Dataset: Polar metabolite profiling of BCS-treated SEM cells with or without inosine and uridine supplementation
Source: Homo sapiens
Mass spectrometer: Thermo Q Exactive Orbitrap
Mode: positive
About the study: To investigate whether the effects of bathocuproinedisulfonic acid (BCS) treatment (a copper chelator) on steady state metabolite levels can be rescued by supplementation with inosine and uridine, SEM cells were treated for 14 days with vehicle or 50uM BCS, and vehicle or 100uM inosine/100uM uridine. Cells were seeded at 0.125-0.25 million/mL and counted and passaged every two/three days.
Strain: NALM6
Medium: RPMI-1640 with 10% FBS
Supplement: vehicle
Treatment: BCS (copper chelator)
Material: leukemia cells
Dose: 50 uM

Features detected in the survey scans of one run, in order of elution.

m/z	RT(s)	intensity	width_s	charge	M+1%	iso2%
350.326	290	1.4e5	77	-	-	-
830.905	290	1.1e5	52	-	-	-
305.268	290	1.1e5	13	-	-	-
350.157	290	1.1e5	8	-	-	-
139.050	290	1.0e5	16	-	-	-
175.148	290	1.0e5	72	-	-	-
216.196	290	9.4e4	48	-	-	-
628.382	291	3.3e5	20	2	61	-
694.420	291	2.8e5	21	2	101	-
767.576	291	2.7e5	29	-	-	-
606.871	291	2.0e5	14	-	-	-
562.343	291	1.9e5	14	-	-	-
147.080	291	1.3e5	74	-	-	-
400.305	291	1.2e5	78	-	-	-
506.256	291	1.0e5	28	-	-	-
446.010	291	8.3e4	13	-	-	-
235.092	292	4.5e5	20	-	-	-
672.408	292	3.3e5	17	2	83	-
521.083	292	1.7e5	21	-	-	-
533.388	292	1.1e5	33	-	-	-
707.540	292	1.1e5	41	-	-	-
814.686	292	9.2e4	21	-	-	-
231.097	293	4.5e5	45	-	-	-
692.405	293	2.9e5	16	-	-	-
289.072	293	1.6e5	33	-	-	-
380.337	293	1.4e5	17	-	-	-
84.620	293	1.3e5	12	-	-	-
818.929	293	1.3e5	30	-	-	-
652.411	293	1.2e5	24	-	-	-
421.960	293	9.4e4	14	-	-	-
188.055	293	9.3e4	8	-	-	-
103.050	295	4.0e5	22	-	-	-
648.380	295	3.2e5	26	1	40	-
620.435	295	2.8e5	149	-	-	-
736.431	295	2.1e5	24	-	-	-
584.858	295	1.6e5	23	-	-	-
548.504	295	1.3e5	57	-	-	-
118.090	296	5.3e5	18	-	-	-
560.327	296	2.7e5	15	-	-	-
166.107	296	2.2e5	25	-	-	-
131.082	296	2.2e5	52	-	-	-
520.333	296	2.0e5	22	-	-	-
132.107	296	2.0e5	9	-	-	-
164.092	296	1.9e5	22	-	-	-
564.359	296	1.9e5	29	-	-	-
128.065	296	1.3e5	17	-	-	-
562.845	296	1.2e5	10	-	-	-
772.619	296	8.0e4	8	-	-	-
264.079	297	3.1e5	32	-	-	-
118.091	297	3.0e5	15	-	-	-
604.354	297	3.0e5	25	1	31	-
650.896	297	2.5e5	20	-	-	-
516.302	297	1.8e5	25	-	-	-
608.385	297	1.6e5	28	-	-	-
335.106	297	1.6e5	36	-	-	-
237.170	297	9.8e4	13	-	-	-
112.050	297	9.3e4	14	-	-	-
371.315	298	1.4e5	84	-	-	-
240.152	298	1.3e5	42	-	-	-
794.568	298	1.2e5	13	-	-	-
353.324	299	1.1e5	23	-	-	-
716.557	299	1.0e5	32	-	-	-
584.356	300	2.3e5	21	-	-	-
158.045	300	1.5e5	25	-	-	-
472.275	300	1.5e5	23	-	-	-
294.115	300	1.4e5	27	-	-	-
90.547	300	1.3e5	27	-	-	-
72.050	300	1.1e5	100	-	-	-
745.592	300	1.0e5	65	-	-	-
123.092	301	4.4e5	16	-	-	-
150.052	301	1.6e5	20	-	-	-
198.087	301	1.0e5	32	-	-	-
256.227	301	1.0e5	25	-	-	-
815.696	301	1.0e5	12	-	-	-
173.056	303	1.5e5	37	-	-	-
477.950	303	1.5e5	41	-	-	-
403.118	303	1.2e5	43	-	-	-
164.055	303	1.1e5	16	-	-	-
370.331	303	7.8e4	8	-	-	-
432.279	304	1.6e5	32	-	-	-
414.229	304	1.4e5	28	-	-	-
198.104	304	1.2e5	16	-	-	-
814.686	304	1.2e5	30	-	-	-
368.425	304	1.1e5	60	-	-	-
213.160	304	1.0e5	8	-	-	-
221.121	304	1.0e5	37	-	-	-
213.087	304	8.1e4	10	-	-	-
158.068	305	8.8e5	23	-	-	-
155.069	305	8.5e5	23	-	-	-
175.071	305	5.3e5	18	-	-	-
140.044	305	4.0e5	18	-	-	-
300.201	305	3.2e5	45	-	-	-
170.118	305	2.3e5	69	-	-	-
107.065	305	1.6e5	27	-	-	-
144.081	305	1.5e5	25	-	-	-
172.067	305	1.4e5	15	-	-	-
166.053	305	1.2e5	18	-	-	-
370.279	305	9.2e4	5	-	-	-
445.177	305	8.8e4	54	-	-	-
164.143	305	8.1e4	21	-	-	-
128.107	305	7.4e4	29	-	-	-
159.092	306	2.2e5	18	-	-	-
156.066	306	1.7e5	68	-	-	-
163.071	306	1.5e5	15	-	-	-
155.075	306	1.4e5	23	-	-	-
204.134	306	1.4e5	29	-	-	-
156.067	306	1.4e5	24	-	-	-
215.131	306	1.2e5	18	-	-	-
147.092	306	1.1e5	87	-	-	-
84.620	306	1.1e5	50	-	-	-
150.053	306	1.1e5	6	-	-	-
137.045	307	3.5e5	27	-	-	-
127.073	307	2.1e5	18	-	-	-
614.483	307	1.1e5	45	-	-	-
305.268	307	1.1e5	10	-	-	-
158.076	307	9.3e4	10	-	-	-
262.128	307	8.6e4	17	-	-	-
88.076	308	7.6e5	47	-	-	-
364.989	308	4.8e5	53	-	-	-
398.011	308	1.5e5	58	-	-	-
261.131	308	1.5e5	78	-	-	-
156.079	308	1.3e5	5	-	-	-
171.076	308	1.2e5	25	-	-	-
152.062	308	1.1e5	16	-	-	-
412.389	308	8.9e4	9	-	-	-
267.195	308	7.0e4	33	-	-	-
270.315	310	2.2e5	57	-	-	-
813.682	310	1.9e5	67	-	-	-
157.072	310	1.7e5	27	-	-	-
138.055	310	1.4e5	51	-	-	-
267.083	310	1.2e5	37	-	-	-
151.058	310	1.1e5	16	-	-	-
396.979	310	9.5e4	8	-	-	-
163.112	310	8.9e4	17	-	-	-
120.070	310	7.8e4	9	-	-	-
153.091	310	7.4e4	13	-	-	-
168.011	311	2.7e5	65	-	-	-
125.090	311	2.4e5	5	-	-	-
146.060	311	2.3e5	24	-	-	-
101.071	311	1.9e5	35	-	-	-
126.101	311	9.7e4	23	-	-	-
203.139	312	2.6e5	29	-	-	-
367.005	312	1.8e5	47	-	-	-
191.143	312	8.4e4	27	-	-	-
332.331	313	7.6e4	5	-	-	-
183.102	313	7.3e4	16	-	-	-
138.091	313	7.2e4	10	-	-	-
129.105	314	8.2e5	37	-	-	-
237.196	314	4.1e5	59	-	-	-
815.465	314	1.4e5	78	-	-	-
368.315	314	1.1e5	14	-	-	-
752.513	314	1.0e5	63	-	-	-
449.970	314	9.4e4	7	-	-	-
155.045	314	8.6e4	6	-	-	-
236.149	314	6.2e4	8	-	-	-
351.010	315	1.7e5	46	-	-	-
451.936	315	1.0e5	7	-	-	-
447.347	315	9.9e4	35	-	-	-
121.084	315	8.1e4	10	-	-	-
337.329	315	7.7e4	12	-	-	-
213.196	316	2.1e5	22	-	-	-
144.138	316	1.7e5	53	-	-	-
203.175	316	1.6e5	17	-	-	-
705.582	316	1.3e5	17	-	-	-
702.538	316	1.1e5	38	-	-	-
305.268	316	9.9e4	47	-	-	-
113.023	316	8.2e4	25	-	-	-
192.138	318	2.5e5	52	-	-	-
237.169	318	9.3e4	6	-	-	-
835.602	319	1.0e5	17	-	-	-
418.007	319	9.9e4	18	-	-	-
87.623	319	6.7e4	21	-	-	-
354.120	320	8.5e4	31	-	-	-
103.039	320	7.3e4	10	-	-	-
157.170	321	2.3e5	28	-	-	-
283.078	321	1.5e5	70	-	-	-
160.060	321	1.2e5	38	-	-	-
123.080	321	1.1e5	36	-	-	-
280.162	321	9.6e4	40	-	-	-
770.601	321	6.7e4	17	-	-	-
229.154	322	2.1e5	32	-	-	-
130.061	322	1.3e5	74	-	-	-
120.069	322	1.2e5	21	-	-	-
120.030	322	9.7e4	18	-	-	-
602.001	322	9.2e4	16	-	-	-
146.081	322	8.6e4	22	-	-	-
186.124	322	8.2e4	16	-	-	-
489.361	322	6.5e4	18	-	-	-
570.457	323	1.3e5	111	-	-	-
217.071	323	1.0e5	44	-	-	-
180.175	323	8.2e4	13	-	-	-
306.098	325	5.0e5	18	-	-	-
483.183	325	1.1e5	22	-	-	-
518.034	325	1.0e5	22	-	-	-
142.050	325	8.7e4	46	-	-	-
143.081	326	8.9e5	35	-	-	-
201.087	326	8.3e5	5	-	-	-
204.087	326	5.3e5	74	-	-	-
167.081	326	3.7e5	14	-	-	-
159.076	326	3.5e5	22	-	-	-
